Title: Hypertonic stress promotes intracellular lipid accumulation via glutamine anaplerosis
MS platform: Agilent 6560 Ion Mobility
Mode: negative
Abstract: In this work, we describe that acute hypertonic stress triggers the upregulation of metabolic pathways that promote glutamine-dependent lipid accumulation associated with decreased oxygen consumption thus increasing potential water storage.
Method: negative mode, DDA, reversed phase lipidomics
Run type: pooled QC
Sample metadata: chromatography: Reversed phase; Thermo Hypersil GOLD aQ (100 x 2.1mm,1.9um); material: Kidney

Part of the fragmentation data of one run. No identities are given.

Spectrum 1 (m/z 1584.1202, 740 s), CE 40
(690.498 12)  (716.525 100)  (742.541 29)  (766.533 24)  (776.544 34)  (792.553 90)  (793.555 22)  (818.576 10)  (852.576 27)  (853.577 10)

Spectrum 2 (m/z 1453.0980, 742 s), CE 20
(328.156 2)  (687.544 38)  (688.539 11)  (721.491 3)  (747.565 100)  (748.579 17)  (749.566 3)  (750.534 5)  (1393.085 7)  (1453.107 14)

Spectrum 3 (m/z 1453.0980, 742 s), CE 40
(255.233 2)  (264.990 2)  (687.546 100)  (688.544 23)  (689.548 10)  (690.510 14)  (747.517 4)  (747.567 13)  (750.532 3)  (750.567 6)

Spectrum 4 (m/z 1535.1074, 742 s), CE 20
(716.521 21)  (717.538 23)  (742.537 22)  (743.546 46)  (776.542 93)  (777.546 100)  (802.562 78)  (803.565 79)  (1475.077 15)  (1535.108 99)

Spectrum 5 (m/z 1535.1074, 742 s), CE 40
(253.217 16)  (281.246 14)  (716.521 100)  (717.529 42)  (718.530 10)  (742.540 40)  (743.541 44)  (776.543 18)  (777.546 14)  (803.562 10)

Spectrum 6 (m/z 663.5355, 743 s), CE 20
(193.246 4)  (231.760 2)  (233.996 4)  (258.975 4)  (336.985 6)  (391.005 2)  (436.381 3)  (550.020 2)  (645.528 2)  (663.538 100)

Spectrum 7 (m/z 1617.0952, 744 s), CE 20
(738.496 2)  (884.546 4)  (885.142 3)  (885.548 100)  (886.007 2)  (886.549 13)  (886.842 2)  (912.558 2)  (914.578 2)  (1617.088 25)

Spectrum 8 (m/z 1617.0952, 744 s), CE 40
(125.687 3)  (222.994 3)  (281.249 2)  (303.234 2)  (674.478 2)  (885.548 100)  (886.182 2)  (886.483 2)  (886.552 11)  (1248.749 4)

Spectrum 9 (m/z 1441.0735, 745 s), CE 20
(112.983 5)  (303.229 5)  (689.559 3)  (738.505 62)  (739.504 5)  (776.531 4)  (1213.974 3)  (1281.431 5)  (1408.454 3)  (1441.072 100)

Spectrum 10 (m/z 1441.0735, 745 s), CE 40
(255.232 3)  (259.241 5)  (281.247 3)  (303.233 20)  (304.238 9)  (482.262 4)  (738.508 100)  (739.510 4)  (815.522 3)  (1441.065 5)

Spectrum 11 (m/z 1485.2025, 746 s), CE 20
(653.548 9)  (687.540 30)  (722.615 36)  (747.565 52)  (748.562 7)  (753.532 16)  (781.619 9)  (782.634 100)  (783.636 19)  (1485.198 95)

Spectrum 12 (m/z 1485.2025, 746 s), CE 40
(412.246 7)  (687.545 100)  (688.542 8)  (690.497 6)  (722.616 86)  (723.556 6)  (723.609 6)  (747.563 26)  (782.630 24)  (1021.056 8)
